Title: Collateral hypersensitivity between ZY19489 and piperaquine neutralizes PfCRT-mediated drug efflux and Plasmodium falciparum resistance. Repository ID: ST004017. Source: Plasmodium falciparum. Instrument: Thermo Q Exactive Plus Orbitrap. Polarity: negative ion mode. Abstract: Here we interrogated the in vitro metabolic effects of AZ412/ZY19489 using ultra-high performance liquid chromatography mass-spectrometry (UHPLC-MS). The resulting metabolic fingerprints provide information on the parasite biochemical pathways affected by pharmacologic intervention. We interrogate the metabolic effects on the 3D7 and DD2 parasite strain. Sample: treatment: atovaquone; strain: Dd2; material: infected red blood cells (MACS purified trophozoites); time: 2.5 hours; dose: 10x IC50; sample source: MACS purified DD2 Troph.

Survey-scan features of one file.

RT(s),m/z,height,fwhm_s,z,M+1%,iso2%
1223,346.239,7.3e4,7,-,-,-
1223,380.329,7.2e4,4,-,-,-
1223,786.531,3.0e5,77,1,48,-
1223,332.201,1.5e5,5,-,-,-
1223,480.345,7.3e4,10,-,-,-
1224,465.371,6.7e5,5,1,27,-
1224,370.264,5.0e5,5,1,18,44
1224,429.298,4.8e5,16,1,20,14
1224,429.370,2.6e5,13,-,-,-
1224,405.254,2.0e5,7,-,-,-
1224,556.470,1.7e5,7,-,-,-
1224,334.287,1.6e5,6,-,-,-
1224,386.271,1.5e5,8,-,-,-
1224,380.293,1.2e5,6,-,-,-
1224,484.449,1.1e5,5,-,-,-
1224,388.227,1.0e5,13,-,-,-
1224,286.239,1.0e5,13,-,-,-
1224,414.243,1.0e5,7,-,-,-
1224,473.303,8.3e4,53,-,-,-
1224,381.249,8.1e4,3,-,-,-
1224,496.413,7.9e4,4,-,-,-
1224,447.336,7.4e4,6,-,-,-
1224,415.355,7.0e4,8,-,-,-
1224,408.277,6.0e5,6,1,26,-
1224,355.297,5.4e5,11,1,22,-
1224,412.271,4.6e5,6,1,20,-
1224,387.243,4.4e5,10,-,-,-
1224,413.104,4.3e5,4,1,20,-
1224,446.292,3.7e5,8,1,27,-
1224,385.345,2.6e5,8,1,24,-
1224,277.229,2.1e5,5,-,-,-
1224,389.240,1.3e5,9,-,-,-
1224,473.126,1.1e5,3,-,-,-
1224,487.319,9.9e4,61,-,-,-
1224,358.280,8.6e4,11,-,-,-
1224,462.287,8.4e4,54,-,-,-
1224,415.261,6.9e4,22,-,-,-
1224,448.272,6.8e4,12,-,-,-
1224,359.271,6.7e4,6,-,-,-
1225,434.256,2.3e5,6,-,-,-
1225,257.213,1.1e5,8,-,-,-
1225,497.324,9.6e4,46,-,-,-
1225,467.303,6.9e4,3,-,-,-
1225,428.266,6.9e4,7,-,-,-
1226,401.303,6.9e5,7,1,22,-
1226,407.281,2.0e5,5,-,-,-
1226,302.190,1.9e5,5,-,-,-
1226,341.282,1.1e5,13,-,-,-
1226,268.156,1.1e5,15,-,-,-
1226,492.334,9.4e4,5,-,-,-
1226,330.266,9.0e4,5,-,-,-
1226,266.213,6.8e5,7,1,16,-
1226,390.266,3.8e5,16,1,25,-
1226,537.428,3.1e5,4,1,27,-
1226,347.211,1.7e5,5,-,-,-
1226,345.232,1.6e5,5,-,-,-
1226,505.329,1.3e5,57,-,-,-
1226,337.323,7.7e4,8,-,-,-
1226,550.485,7.0e4,3,-,-,-
1227,376.233,5.7e5,5,1,15,-
1227,424.271,4.3e5,8,1,26,-
1227,309.255,2.8e5,5,-,-,-
1227,375.236,2.7e5,5,-,-,-
1227,426.243,1.5e5,7,-,-,-
1227,388.282,8.5e4,3,-,-,-
1227,519.345,8.4e4,82,-,-,-
1227,453.262,6.7e4,3,-,-,-
1227,312.266,6.7e4,2,-,-,-
1227,403.297,2.8e5,6,1,26,-
1227,308.200,1.4e5,5,-,-,-
1227,443.314,1.4e5,37,-,-,-
1227,624.497,8.7e4,2,-,-,-
1227,509.324,8.3e4,44,-,-,-
1227,486.392,8.1e4,12,-,-,-
1228,439.274,5.2e5,6,1,31,32
1228,461.303,3.6e5,9,1,29,-
1228,416.277,3.4e5,7,-,-,-
1228,466.293,2.1e5,6,-,-,-
1228,401.267,1.0e5,6,-,-,-
1228,399.360,7.5e4,8,-,-,-
1228,267.197,6.7e4,3,-,-,-
1228,383.329,1.6e5,6,-,-,-
1228,529.348,1.2e5,6,-,-,-
1228,382.280,8.1e4,5,-,-,-
1228,356.281,7.5e4,3,-,-,-
1228,356.265,7.3e4,4,-,-,-
1228,528.352,7.1e4,2,-,-,-
1229,459.300,7.8e4,9,-,-,-
1229,381.240,7.1e4,6,-,-,-
1229,476.303,6.7e4,11,-,-,-
1230,437.339,2.8e5,9,1,32,-
1230,451.355,2.0e5,7,-,-,-
1230,630.561,1.2e5,8,-,-,-
1230,372.296,9.8e4,12,-,-,-
1230,410.303,8.6e4,12,-,-,-
1230,474.263,8.5e4,6,-,-,-
1230,444.309,8.3e4,17,-,-,-
1230,346.224,7.6e4,5,-,-,-
1230,392.259,7.6e4,7,-,-,-
1230,442.338,7.3e4,8,-,-,-
